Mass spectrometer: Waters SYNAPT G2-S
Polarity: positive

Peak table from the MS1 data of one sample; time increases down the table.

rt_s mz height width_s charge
393 612.1853 8.6e2 50 -
393 297.1536 8.4e2 17 -
393 323.1963 8.3e2 102 -
393 783.5748 7.7e2 36 -
393 664.4531 6.8e2 37 -
393 550.6316 6.7e2 37 -
393 820.7336 6.6e2 77 -
393 363.1650 5.6e2 21 -
393 602.5218 5.3e2 33 -
393 576.5082 5.1e2 48 -
393 111.0923 3.5e2 45 -
393 363.3098 3.2e2 37 -
393 833.5787 2.8e2 48 -
398 282.0494 1.1e3 37 -
398 326.3808 5.4e2 45 -
398 813.6741 3.7e2 45 -
398 323.1058 3.2e2 20 -
398 564.3548 3.1e2 37 -
398 297.2188 2.9e2 41 -
402 547.3540 1.4e3 17 -
402 683.2863 1.4e3 25 1
402 261.1282 1.2e3 28 -
402 238.1012 1.1e3 17 -
402 807.5621 1.1e3 37 -
402 688.2005 9.3e2 32 -
402 142.0652 9.1e2 15 -
402 499.3558 7.2e2 25 -
402 810.5954 5.2e2 45 -
402 768.5526 5.1e2 37 -
402 844.7289 4.1e2 37 -
402 476.3031 4.0e2 65 -
406 132.0812 1.4e3 15 -
406 180.1000 1.4e3 15 -
406 643.3133 1.2e3 25 -
406 619.3157 1.0e3 17 -
406 659.2863 9.2e2 33 -
406 115.0542 8.4e2 15 -
406 415.0387 8.3e2 25 -
406 117.0575 7.7e2 17 -
406 523.3552 7.4e2 20 -
406 834.6031 6.6e2 28 1
406 524.3673 6.5e2 28 -
406 333.0666 6.4e2 20 -
406 268.2655 5.4e2 20 -
410 761.5797 1.4e3 17 -
410 275.1108 1.3e3 12 -
410 332.2078 1.2e3 24 -
410 815.6929 1.0e3 32 1
410 520.3319 8.5e2 28 -
410 806.5832 7.7e2 25 -
410 784.5926 7.4e2 20 -
410 603.5339 7.1e2 50 -
410 184.0722 6.4e2 37 -
410 252.1693 6.3e2 33 -
410 788.6080 6.3e2 44 -
410 599.5020 6.0e2 33 -
410 810.6058 5.4e2 57 -
410 832.5807 5.1e2 33 -
410 785.5854 4.8e2 20 -
410 764.5285 4.8e2 37 -
410 824.7609 4.7e2 41 -
413 112.8956 1.5e3 20 -
413 760.5877 1.3e3 28 -
413 192.0387 1.1e3 17 -
413 310.2004 1.0e3 20 -
413 663.4527 9.5e2 15 -
413 786.5880 8.9e2 41 -
413 780.5491 6.4e2 45 -
413 568.3326 4.3e2 25 -
413 487.5036 3.0e2 37 -
418 639.3419 1.0e3 20 -
418 186.0760 1.0e3 16 -
418 144.0659 9.3e2 21 -
418 126.0551 8.6e2 16 -
418 601.5199 5.9e2 25 -
418 439.1926 3.9e2 85 -
418 615.3975 2.7e2 20 -
422 611.1752 6.1e2 44 -
426 166.0845 7.2e2 16 -
426 515.5338 5.3e2 56 -
426 541.2622 4.7e2 110 -
426 585.2847 2.3e2 28 -
426 168.0633 2.0e2 28 -
430 462.2670 3.3e2 20 -
435 235.1655 1.1e3 16 -
435 183.0627 7.5e2 20 -
435 159.0650 6.8e2 15 -
435 197.0030 4.3e2 16 -
435 524.4555 4.0e2 15 -
435 118.3139 3.8e2 20 -
435 118.2694 3.0e2 33 -
438 212.9784 8.0e2 20 -
438 118.2982 6.2e2 20 -
438 118.3237 5.2e2 40 -
438 663.4434 4.5e2 25 -
441 260.1503 1.2e3 12 -
441 118.3196 7.3e2 15 -
441 361.3604 6.4e2 33 -
441 271.0745 6.3e2 15 -
441 200.1286 6.3e2 25 -
441 118.3028 5.9e2 28 -
441 118.2569 4.8e2 28 -
441 118.3090 4.3e2 48 -
441 118.1151 4.1e2 28 -
441 118.1014 3.9e2 16 -
441 118.1605 3.4e2 33 -
441 118.2642 3.3e2 23 -
441 118.2829 3.1e2 28 -
441 118.2881 3.1e2 33 -
441 118.1800 2.6e2 15 -
446 278.0648 9.6e2 16 -
446 848.7548 6.7e2 20 -
446 150.0587 6.2e2 16 -
446 355.2612 4.8e2 12 -
446 104.0527 4.8e2 28 -
446 188.0050 3.9e2 20 -
446 837.2257 3.8e2 31 -
446 142.0347 3.5e2 56 -
446 140.0158 3.4e2 16 -
446 368.4240 3.4e2 68 -
446 376.3599 2.6e2 28 -
446 118.1947 2.3e2 28 -
446 256.9634 2.3e2 28 -
446 541.2569 2.0e2 25 -
450 160.9015 1.3e3 20 -
450 118.2930 3.8e2 20 -
454 331.2103 4.8e2 40 -
454 285.3348 4.8e2 84 -
454 725.2200 4.4e2 28 -
454 283.1737 3.4e2 28 -
458 116.9681 8.3e2 23 -
458 642.9203 8.0e2 23 -
458 479.9508 7.7e2 52 -
458 179.0356 6.7e2 25 -
458 725.2313 6.6e2 20 1
458 751.2387 3.9e2 40 -
458 836.2505 3.6e2 25 -
458 120.0814 2.6e2 48 -
463 238.0943 7.9e2 16 -
463 222.1698 7.4e2 36 -
463 220.0833 7.1e2 28 -
463 276.0463 3.4e2 25 -
463 120.9826 3.3e2 20 -
463 209.2000 2.9e2 28 -
463 696.4321 2.6e2 31 -
463 468.3877 1.7e2 36 -
466 310.9720 1.3e3 16 -
466 283.1217 1.2e3 33 -
466 366.9016 9.5e2 32 -
466 721.5036 8.1e2 33 1
466 489.9139 8.0e2 48 -
466 273.1677 7.1e2 52 -
466 751.2267 6.8e2 28 -
466 192.1384 3.8e2 69 -
466 503.1060 3.5e2 40 -
466 306.3064 3.5e2 65 -
466 585.2907 3.3e2 53 -
466 176.1289 3.2e2 28 -
466 125.0723 3.1e2 28 -
470 184.0910 1.4e3 12 -
470 495.9250 1.4e3 28 -
470 178.0438 1.3e3 20 -
470 217.1045 1.2e3 40 -
470 182.0757 1.0e3 15 -
470 848.9830 9.9e2 48 -
470 636.9092 6.9e2 45 -
470 180.1023 6.7e2 48 -
470 308.1837 6.2e2 73 -
470 133.0866 6.0e2 23 -
470 365.1545 5.6e2 36 -
470 195.1849 4.8e2 48 -
470 598.9542 4.5e2 45 -
470 206.1175 4.4e2 25 -
470 369.3820 2.9e2 28 -
470 475.9310 2.8e2 16 -
474 511.9001 1.3e3 32 -
474 203.9315 1.1e3 33 -
474 489.9077 7.0e2 20 -
474 124.0864 5.7e2 53 -
474 182.1911 5.6e2 45 -
474 783.9052 5.0e2 28 -
474 527.8703 4.7e2 20 -
474 745.9531 4.4e2 48 -
474 357.2127 3.2e2 33 -
474 707.9880 2.9e2 25 -
478 514.5333 1.0e3 45 1
478 125.0255 7.3e2 25 -
478 350.9272 6.1e2 36 -
478 473.9450 5.3e2 40 -
478 346.3083 4.9e2 48 -
478 316.9825 4.6e2 25 -
478 409.1844 4.0e2 28 -
478 365.1595 3.8e2 40 -
478 280.0976 2.5e2 73 -
483 451.9574 1.5e3 40 -
483 174.1124 1.4e3 25 -
483 216.0541 1.3e3 13 -
483 457.9644 1.1e3 36 -
483 212.1031 1.1e3 21 -
483 813.0208 1.0e3 28 -
483 200.0771 9.3e2 17 -
483 249.0363 6.8e2 28 -
483 327.1996 6.7e2 48 -
483 761.9243 4.8e2 23 -
483 545.0288 3.9e2 33 -
483 195.1216 3.2e2 76 -
486 795.0550 1.5e3 32 -
486 560.9984 1.5e3 33 -
486 118.0655 1.5e3 15 -
486 201.1603 9.8e2 17 -
486 265.0695 9.0e2 17 -
486 833.0185 8.2e2 25 -
486 848.9937 8.0e2 25 -
486 294.9885 7.6e2 20 -
486 686.0217 7.4e2 40 -
486 295.0010 6.5e2 48 -
486 457.9564 5.5e2 43 -
486 598.9438 5.5e2 40 -
486 247.0527 5.5e2 24 -
486 453.9510 5.3e2 20 -
486 323.1960 4.6e2 53 -
486 849.7649 4.5e2 45 -
486 817.0369 3.8e2 48 -
491 430.1560 1.4e3 15 -
491 209.0958 1.4e3 15 -
491 648.0560 1.2e3 15 -
491 826.9992 1.2e3 32 1
491 701.9826 1.0e3 28 -
491 307.0950 9.6e2 15 -
491 326.9424 9.4e2 40 -
491 601.5180 8.3e2 36 -
491 275.0045 8.1e2 15 -
491 140.0016 6.5e2 37 -
491 675.0221 5.7e2 20 -
491 819.0132 5.6e2 28 -
491 101.0078 5.4e2 45 -
491 230.1386 4.9e2 17 -
491 207.0312 4.4e2 76 -
491 745.5140 4.4e2 20 -
491 719.5531 3.6e2 20 -
491 294.2052 3.0e2 53 -
491 166.0010 2.9e2 24 -
491 165.9654 2.3e2 40 -
494 686.0089 1.4e3 45 -
494 147.9911 1.3e3 28 -
494 165.9756 7.8e2 20 -
494 628.0725 7.6e2 15 -
494 420.0133 7.4e2 37 -
494 737.5298 6.5e2 15 -
494 576.9747 6.0e2 28 -
494 108.9957 5.0e2 45 -
494 830.9997 4.6e2 25 -
494 231.1586 4.0e2 52 -
494 283.1754 3.9e2 33 -
494 342.0195 3.5e2 40 -
494 415.2518 3.2e2 76 -
494 195.1572 2.3e2 45 -
498 139.0506 1.1e3 28 -
498 276.1436 9.8e2 23 -
498 171.1497 9.7e2 80 -
498 132.1016 8.7e2 45 -
498 832.9991 8.0e2 28 -
498 320.2048 7.8e2 15 -
498 206.1024 7.5e2 15 -
498 126.1274 7.2e2 25 -
498 121.0398 7.1e2 25 -
498 835.0123 6.7e2 28 -
498 168.0675 6.4e2 16 -
498 188.1761 6.4e2 17 -
498 226.1439 6.0e2 53 -
498 477.2997 4.7e2 76 -
498 271.2011 3.9e2 68 -
498 357.0674 3.9e2 91 -
498 114.0912 2.8e2 23 -
503 240.2323 1.4e3 68 -
503 469.0439 1.2e3 12 -
503 186.0764 1.0e3 20 -
503 217.1177 8.0e2 13 -
503 157.1699 7.1e2 16 -
503 140.1432 6.2e2 21 -
503 190.1442 4.5e2 28 -
503 138.0919 3.6e2 36 -
503 125.1125 3.5e2 36 -
503 239.1476 3.5e2 25 -
503 125.0708 3.2e2 28 -
503 296.2941 3.1e2 45 -
503 503.1070 2.5e2 32 -
506 187.0785 1.2e3 16 -
506 209.1533 1.1e3 28 -
506 105.0548 8.9e2 16 -
506 143.0192 7.0e2 16 -
506 248.7084 6.0e2 16 -
506 248.5776 5.6e2 16 -
506 416.0347 5.2e2 48 -
506 343.9926 3.4e2 33 -
511 348.1698 1.5e3 16 -
511 144.0655 1.1e3 21 -
511 158.9965 9.4e2 25 -
511 689.1997 3.4e2 28 -
514 220.1174 1.3e3 36 -
514 328.2213 6.5e2 28 -
514 429.0871 5.9e2 48 -
519 134.0815 1.5e3 15 -
519 218.0427 7.0e2 12 -
519 119.0903 5.8e2 65 -
522 138.9194 4.7e2 52 -
522 837.2459 3.5e2 20 -
522 225.1300 3.3e2 40 -
526 365.1554 1.2e3 45 -
526 156.0420 9.7e2 28 -
526 483.2182 5.4e2 48 -
531 252.0773 1.5e3 17 -
531 790.5201 1.4e3 25 -
531 117.0546 1.3e3 24 -
531 195.9938 1.1e3 17 -
531 528.6278 9.9e2 28 -
531 244.0746 9.6e2 28 -
531 526.6301 9.2e2 28 -
531 552.6733 8.9e2 21 -
531 648.5724 6.9e2 21 -
531 255.0888 6.8e2 20 -
531 608.6395 6.6e2 25 -
531 514.6975 6.4e2 28 -
531 438.7234 6.2e2 32 -
531 573.6256 5.8e2 21 -
531 113.1076 5.8e2 25 -
531 374.7472 5.7e2 28 -
531 583.6240 4.2e2 21 -
531 536.6809 4.0e2 21 -
531 764.5029 3.8e2 28 -
531 794.5261 3.4e2 21 -
531 571.2704 2.9e2 33 -
531 300.8112 2.6e2 35 -
534 136.9403 1.5e3 20 -
534 550.6738 1.5e3 25 -
534 554.6538 1.4e3 17 -
534 692.5645 1.4e3 25 -
534 752.5629 1.3e3 21 -
534 728.5204 1.2e3 21 -
534 606.6415 1.1e3 25 -
534 730.5199 9.9e2 25 -
534 470.7283 9.8e2 24 -
534 654.6062 9.3e2 21 -
534 646.5742 9.3e2 21 -
534 330.8170 8.7e2 25 -
534 444.6846 8.3e2 35 -
534 828.4820 8.1e2 21 -
534 550.6325 7.8e2 28 -
534 666.5405 7.4e2 25 -
534 497.2332 7.0e2 17 -
534 754.5639 6.9e2 20 -
534 347.1797 6.6e2 65 -
534 628.5766 6.1e2 21 -
534 356.7772 6.1e2 28 -
534 582.5933 6.0e2 17 -
534 527.2426 5.9e2 60 -
534 571.6316 5.8e2 25 -
534 510.7398 5.6e2 20 -
534 162.8996 5.5e2 44 -
534 576.6315 5.2e2 32 -
534 551.6363 5.2e2 37 -
534 222.8239 4.7e2 28 -
534 516.6954 4.7e2 17 -
534 672.5856 4.3e2 21 -
534 636.6350 3.7e2 17 -
534 631.1147 2.7e2 37 -
539 652.6074 1.4e3 28 -
539 277.1041 1.3e3 53 -
539 522.6518 1.2e3 25 -
539 574.6334 1.1e3 32 -
539 456.6941 1.0e3 25 -
539 521.6507 8.0e2 25 -
539 594.6059 6.5e2 17 -
539 446.6817 6.3e2 28 -
539 792.5299 6.2e2 28 -
539 512.6600 6.2e2 17 -
539 492.6889 6.1e2 28 -
539 688.5852 5.9e2 28 -
539 559.6177 5.5e2 21 -
539 318.7838 5.2e2 17 -
539 388.7209 4.9e2 25 -
539 652.6227 4.6e2 17 -
539 784.4843 4.3e2 25 -
539 494.6855 4.0e2 25 -
539 802.2425 3.6e2 93 -
539 752.5828 3.5e2 25 -
539 640.5857 3.3e2 20 -
539 514.6647 3.1e2 28 -
539 650.5657 2.9e2 28 -
543 298.8135 1.1e3 32 -
543 375.2143 1.1e3 35 -
543 409.1827 1.0e3 40 -
543 146.0811 9.5e2 12 -
543 334.3372 6.9e2 89 -
543 453.2090 6.6e2 37 -
543 712.5466 6.5e2 25 -
543 792.5187 6.4e2 25 -
543 619.5895 4.4e2 25 -
543 816.5648 4.3e2 21 -
543 396.7893 4.3e2 32 -
